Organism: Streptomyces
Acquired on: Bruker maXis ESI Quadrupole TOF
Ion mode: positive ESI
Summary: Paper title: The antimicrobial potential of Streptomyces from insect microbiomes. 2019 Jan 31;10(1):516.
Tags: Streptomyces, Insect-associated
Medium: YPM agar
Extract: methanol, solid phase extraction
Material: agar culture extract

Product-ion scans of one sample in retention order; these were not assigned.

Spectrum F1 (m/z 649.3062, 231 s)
649.309 100
649.443 2

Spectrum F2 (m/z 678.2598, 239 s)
319.032 3
321.049 6
337.045 3
364.210 4
536.151 7
537.156 3
676.269 10
678.263 100

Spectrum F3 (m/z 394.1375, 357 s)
149.025 3
171.057 9
199.051 5
264.075 8
283.109 8
301.118 100
302.121 12
303.118 4
394.137 16

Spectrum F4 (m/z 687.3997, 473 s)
159.114 4
187.108 5
191.066 5
294.219 7
302.128 4
311.245 13
363.237 5
381.246 6
382.253 4
398.274 7
469.347 4
497.344 6
515.354 9
516.354 5
540.381 7
612.371 39
613.370 17
687.401 100

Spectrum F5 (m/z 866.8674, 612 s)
245.186 3
496.272 27
497.277 6
498.274 2
626.720 3
627.222 2
806.818 3
809.828 4
810.330 7
810.831 3
811.336 2
857.860 2
863.362 10
863.865 10
864.363 6
864.865 2
865.365 2
866.871 100

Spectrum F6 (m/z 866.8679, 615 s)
226.952 2
496.273 30
497.277 7
498.280 2
626.713 2
627.220 2
806.816 3
807.822 2
809.829 9
810.328 6
810.835 4
857.356 1
863.361 10
863.862 13
864.362 7
864.863 3
865.360 2
866.871 100

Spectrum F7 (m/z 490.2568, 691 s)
152.035 11
184.005 6
185.008 5
361.218 16
362.217 8
402.241 11
403.246 6
448.247 9
449.249 8
472.246 12
474.245 5
490.258 100

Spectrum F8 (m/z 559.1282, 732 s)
207.033 11
208.032 6
209.030 5
216.942 3
223.065 11
224.065 4
266.999 11
267.999 4
268.998 5
281.050 8
282.052 3
283.049 5
355.068 4
356.071 6
357.067 8
554.371 2
554.870 2
559.130 100

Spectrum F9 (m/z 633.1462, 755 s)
147.068 2
207.034 6
223.064 7
225.062 2
266.999 10
267.999 5
268.996 4
281.051 8
282.053 3
283.048 2
341.017 4
342.018 3
343.015 3
355.070 13
356.070 9
357.068 8
358.067 3
633.149 100

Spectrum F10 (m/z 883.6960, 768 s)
226.951 7
336.923 4
881.706 30
883.700 100

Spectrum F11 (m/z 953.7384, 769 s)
200.954 8
226.954 5
297.296 9
315.315 4
431.284 4
953.743 100

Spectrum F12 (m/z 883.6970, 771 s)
200.954 7
226.952 8
336.926 4
881.702 20
883.700 100

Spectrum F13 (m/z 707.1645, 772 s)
207.033 6
223.064 6
224.064 2
266.999 8
267.999 5
268.997 4
281.051 10
282.052 5
283.050 3
341.017 10
342.018 8
343.015 6
355.069 16
356.070 12
357.067 9
358.068 3
430.090 3
707.167 100

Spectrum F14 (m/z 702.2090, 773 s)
207.033 16
223.064 29
266.999 36
268.000 8
268.996 6
281.051 48
282.052 9
283.049 5
297.082 6
341.017 50
342.018 14
343.015 9
355.069 100
356.070 22
357.067 14
359.027 7
371.100 7
429.087 16

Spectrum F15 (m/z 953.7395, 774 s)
179.004 2
200.953 4
226.952 3
297.298 4
311.312 4
529.424 3
530.428 3
950.836 2
953.743 100

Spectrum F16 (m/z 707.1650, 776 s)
190.945 4
207.033 6
208.035 4
223.065 10
267.000 10
267.999 9
268.998 5
281.051 14
282.051 8
341.017 15
342.018 13
343.016 9
355.070 19
356.071 11
357.066 11
367.299 5
429.088 4
707.168 100

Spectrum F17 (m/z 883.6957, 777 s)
200.953 5
336.926 3
772.672 4
881.705 23
883.700 100

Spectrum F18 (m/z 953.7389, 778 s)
179.001 2
200.952 2
226.952 4
297.298 2
311.312 3
315.307 2
336.926 2
445.331 2
529.429 2
697.614 2
953.743 100

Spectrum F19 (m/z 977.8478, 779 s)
158.966 5
226.952 3
907.349 3
938.861 3
939.859 3
977.853 100

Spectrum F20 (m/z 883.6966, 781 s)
200.954 6
226.952 5
413.265 10
414.270 3
478.875 3
783.683 3
881.616 4
881.704 28
883.701 100

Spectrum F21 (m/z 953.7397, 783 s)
158.964 2
179.003 2
193.054 2
226.953 3
297.299 2
298.302 3
311.315 2
529.427 2
531.422 2
547.434 2
548.431 2
949.811 2
953.743 100

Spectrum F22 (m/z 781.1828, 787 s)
223.064 9
266.999 12
268.000 4
268.998 3
281.051 14
282.051 7
283.048 5
341.017 17
342.019 7
343.015 6
355.069 26
356.070 14
357.067 9
358.067 3
371.100 4
429.088 4
430.088 3
781.186 100

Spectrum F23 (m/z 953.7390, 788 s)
158.967 3
193.055 2
226.952 3
297.297 3
298.299 3
315.308 1
529.429 3
530.428 1
949.818 2
953.743 100

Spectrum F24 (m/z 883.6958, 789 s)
200.952 5
226.951 4
336.926 3
393.298 3
472.900 3
511.297 3
881.704 31
883.700 100

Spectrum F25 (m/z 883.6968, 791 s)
158.967 3
200.954 7
226.951 3
772.667 2
783.684 4
881.704 30
883.700 100

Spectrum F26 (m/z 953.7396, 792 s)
226.954 2
263.093 2
297.297 3
311.314 2
431.277 2
445.330 1
529.426 2
530.429 2
531.432 1
950.825 1
951.826 2
953.743 100

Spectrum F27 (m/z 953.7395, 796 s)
193.018 1
193.055 1
200.953 1
226.951 2
297.297 3
329.321 1
445.329 2
529.430 1
530.429 2
531.422 1
549.190 1
697.615 2
949.829 1
951.831 1
953.743 100

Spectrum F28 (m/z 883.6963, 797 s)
226.950 3
336.926 2
439.219 3
772.666 2
783.685 4
881.704 38
883.700 100

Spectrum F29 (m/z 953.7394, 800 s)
158.966 1
179.002 1
193.055 2
226.952 3
267.034 1
277.147 1
297.295 3
298.298 3
311.312 3
312.316 1
315.307 1
381.389 3
530.430 1
531.424 2
698.610 1
949.817 1
950.822 2
953.743 100

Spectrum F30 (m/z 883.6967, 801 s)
158.966 2
200.953 3
226.953 3
783.692 3
881.703 30
883.701 100

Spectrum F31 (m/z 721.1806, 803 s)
207.033 5
221.085 4
237.080 19
238.081 8
239.077 6
266.999 9
267.999 5
268.996 4
281.050 15
282.052 4
341.018 15
342.018 12
343.015 7
355.069 24
356.070 14
357.068 12
430.090 4
721.183 100

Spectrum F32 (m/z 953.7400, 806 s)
179.002 1
193.017 2
193.055 1
200.953 3
226.952 2
297.297 2
298.299 1
311.312 2
529.427 2
530.431 1
949.819 1
950.827 2
953.743 100

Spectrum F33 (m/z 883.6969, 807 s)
158.966 2
200.952 3
226.952 6
478.880 2
881.706 29
883.701 100

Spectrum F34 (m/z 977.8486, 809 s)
158.967 3
200.953 3
226.952 4
938.863 7
939.861 2
977.853 100

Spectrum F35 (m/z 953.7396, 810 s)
158.965 1
179.003 1
193.053 1
200.954 1
226.952 3
297.298 3
311.315 1
445.337 1
529.424 2
697.614 1
698.612 1
949.827 2
950.821 1
953.744 100

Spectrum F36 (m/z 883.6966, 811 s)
158.968 4
226.951 3
881.704 29
883.700 100

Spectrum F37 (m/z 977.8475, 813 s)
158.967 2
200.954 2
226.952 3
937.863 2
938.863 5
939.861 2
940.866 3
977.852 100

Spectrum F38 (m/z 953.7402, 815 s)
158.968 1
179.002 1
193.016 1
193.053 2
200.953 2
226.953 2
237.079 1
277.146 1
297.297 4
298.300 1
311.315 2
445.335 2
529.425 2
530.431 3
697.609 1
949.815 2
951.836 2
953.743 100

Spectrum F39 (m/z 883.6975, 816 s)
200.953 3
226.952 3
773.671 2
783.689 2
881.703 23
881.978 2
883.700 100

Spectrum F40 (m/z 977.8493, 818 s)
158.964 2
200.955 2
226.953 2
572.869 1
937.858 3
938.860 4
939.861 3
977.852 100

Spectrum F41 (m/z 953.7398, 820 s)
193.054 2
200.954 3
226.953 2
238.080 1
277.146 1
297.297 2
298.299 2
311.312 2
329.322 1
432.281 1
445.333 1
446.337 1
529.425 3
530.426 1
531.434 1
542.121 1
950.822 1
953.743 100

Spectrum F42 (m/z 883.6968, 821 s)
200.952 3
226.952 3
478.882 2
783.683 2
881.703 27
883.700 100

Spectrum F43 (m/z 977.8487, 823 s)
158.968 2
200.954 4
226.953 5
937.857 2
938.861 6
940.866 2
973.232 2
974.228 3
976.238 2
977.852 100

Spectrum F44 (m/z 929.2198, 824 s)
223.064 6
226.951 10
266.998 20
268.000 7
281.051 39
282.051 8
341.016 26
342.016 15
343.015 8
355.070 54
356.070 33
357.067 28
358.065 7
371.100 14
429.087 13
430.089 10
431.085 7
929.221 100

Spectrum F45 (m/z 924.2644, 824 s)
207.034 8
223.065 8
266.999 23
267.998 7
268.997 7
281.051 36
282.052 10
341.018 44
342.018 9
343.013 8
355.069 100
356.070 29
357.068 11
371.100 17
372.101 8
415.038 7
429.088 22
430.089 12

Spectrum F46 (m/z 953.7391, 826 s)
193.053 1
200.953 2
226.952 2
277.148 1
278.148 1
297.297 4
311.313 1
445.331 2
529.430 1
530.433 2
698.619 1
950.819 1
953.744 100

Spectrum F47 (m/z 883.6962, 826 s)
200.954 4
771.665 2
772.671 2
783.684 2
881.703 30
883.700 100

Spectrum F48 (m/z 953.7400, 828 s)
158.966 1
179.002 1
193.056 1
200.954 2
226.954 2
267.035 1
277.145 1
297.297 2
298.299 1
311.313 3
312.319 1
316.312 1
529.430 2
530.431 1
531.422 1
614.849 1
950.826 2
953.743 100

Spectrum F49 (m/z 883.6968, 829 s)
200.954 3
226.951 4
504.872 2
559.230 3
771.665 2
783.687 3
881.704 31
883.701 100

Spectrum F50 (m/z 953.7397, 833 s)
179.001 2
200.954 2
226.952 2
263.094 1
297.297 4
298.298 2
311.314 2
431.280 1
433.284 1
445.337 1
529.427 2
530.432 2
697.615 2
950.822 1
951.735 1
951.820 1
951.880 1
953.743 100

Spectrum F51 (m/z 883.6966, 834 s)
200.953 3
226.951 3
772.671 3
881.703 39
883.700 100

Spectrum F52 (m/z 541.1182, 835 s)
147.068 5
149.065 2
200.953 2
221.085 2
281.051 18
282.051 13
283.049 12
284.050 2
299.061 3
301.059 2
326.965 3
327.966 4
328.963 3
341.018 2
342.018 2
416.036 2
417.034 2
541.120 100

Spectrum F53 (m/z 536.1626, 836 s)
147.068 23
207.033 5
221.085 10
223.065 6
265.020 5
281.051 100
282.052 20
283.049 11
299.061 10
300.062 3
326.965 21
327.965 5
328.963 4
341.017 12
342.018 4
415.035 11
416.036 3
417.035 4

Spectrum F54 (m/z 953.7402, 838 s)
179.002 1
226.953 2
263.094 1
277.147 1
297.297 2
298.299 2
311.313 1
315.311 1
381.388 1
431.280 1
445.334 1
446.335 1
529.430 2
530.432 2
547.442 1
953.743 100

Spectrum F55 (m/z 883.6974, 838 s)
200.954 2
226.951 2
771.676 2
772.667 3
783.693 3
881.704 26
883.701 100

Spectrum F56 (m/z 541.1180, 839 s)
147.068 10
148.068 3
200.953 17
208.034 4
221.085 4
226.951 4
281.050 22
282.052 16
283.049 12
284.048 3
299.061 3
327.966 3
328.962 6
329.959 3
341.017 3
343.015 3
417.034 3
541.119 100

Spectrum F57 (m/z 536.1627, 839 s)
147.068 24
149.050 4
200.953 8
207.033 5
221.085 12
223.065 5
281.051 100
282.053 26
283.049 13
284.048 5
299.060 11
326.965 22
327.966 7
328.966 4
341.017 12
344.975 5
415.035 20
416.036 5

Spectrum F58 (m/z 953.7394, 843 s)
158.965 1
193.053 1
200.954 1
226.951 1
267.035 1
277.145 1
297.296 3
298.299 2
311.312 2
312.316 2
315.308 2
431.280 1
445.334 1
529.426 3
530.426 2
698.615 1
951.868 1
953.743 100

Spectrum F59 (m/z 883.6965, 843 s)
200.952 3
226.952 3
435.294 2
546.860 2
771.672 2
783.687 2
881.703 29
883.701 100

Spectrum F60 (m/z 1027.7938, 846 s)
158.966 6
200.950 3
226.952 4
249.080 3
501.365 4
602.486 5
1025.802 48
1027.798 100

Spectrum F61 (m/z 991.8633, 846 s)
158.965 6
200.952 8
207.032 5
221.084 10
223.063 5
226.953 10
267.000 7
281.051 16
341.017 15
341.107 5
355.068 31
371.101 6
429.090 8
991.869 100

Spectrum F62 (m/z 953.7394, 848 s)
158.965 1
179.003 2
193.056 1
200.952 2
226.951 2
283.283 1
297.297 5
298.299 1
311.313 2
445.331 1
529.427 2
530.429 1
589.388 1
614.857 1
697.618 1
950.818 2
951.752 1
953.743 100

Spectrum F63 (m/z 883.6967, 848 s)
200.954 3
226.952 3
478.875 3
772.675 3
881.703 27
883.700 100

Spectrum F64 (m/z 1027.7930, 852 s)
158.966 8
200.952 8
226.952 4
249.076 5
297.297 7
783.692 6
1023.867 6
1025.803 67
1027.799 100

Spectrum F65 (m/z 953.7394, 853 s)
158.966 2
193.054 1
200.953 1
226.952 2
277.147 1
297.296 3
311.314 2
312.317 1
381.390 1
431.281 1
529.426 2
530.429 1
547.434 1
697.616 1
950.829 1
951.827 1
953.743 100

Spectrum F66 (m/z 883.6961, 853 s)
200.953 1
226.953 2
519.388 2
783.686 4
881.706 28
883.701 100

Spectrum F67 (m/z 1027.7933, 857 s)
158.966 6
200.952 4
226.951 8
297.298 6
1021.872 5
1022.862 5
1025.802 65
1027.798 100

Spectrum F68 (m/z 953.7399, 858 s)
179.001 1
193.053 1
226.952 2
253.023 2
263.096 1
267.035 1
277.147 1
297.296 3
298.302 1
299.307 1
311.311 3
312.321 1
329.322 1
381.391 1
445.335 1
529.427 3
530.429 1
953.743 100

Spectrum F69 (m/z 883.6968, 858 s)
200.953 4
226.951 5
772.674 2
783.687 4
881.704 32
883.700 100

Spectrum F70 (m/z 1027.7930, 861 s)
200.952 11
226.953 5
297.295 4
418.266 4
1022.861 5
1023.866 3
1025.802 57
1027.799 100

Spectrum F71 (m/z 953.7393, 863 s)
200.953 1
226.953 3
267.035 1
277.146 1
297.297 5
298.299 2
311.314 2
315.306 1
372.315 1
431.282 1
529.428 3
530.432 2
531.431 1
697.614 1
949.815 1
950.823 1
951.823 1
953.744 100

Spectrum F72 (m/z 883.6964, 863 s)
158.965 2
200.951 2
226.951 3
478.877 2
546.868 2
771.666 2
772.674 2
783.686 3
881.705 30
883.700 100

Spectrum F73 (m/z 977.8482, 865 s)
158.966 3
179.003 2
200.953 1
226.952 2
504.880 2
937.857 4
938.860 3
939.861 4
977.853 100

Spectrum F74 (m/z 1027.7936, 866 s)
200.953 8
226.952 5
1022.861 4
1025.801 49
1027.800 100
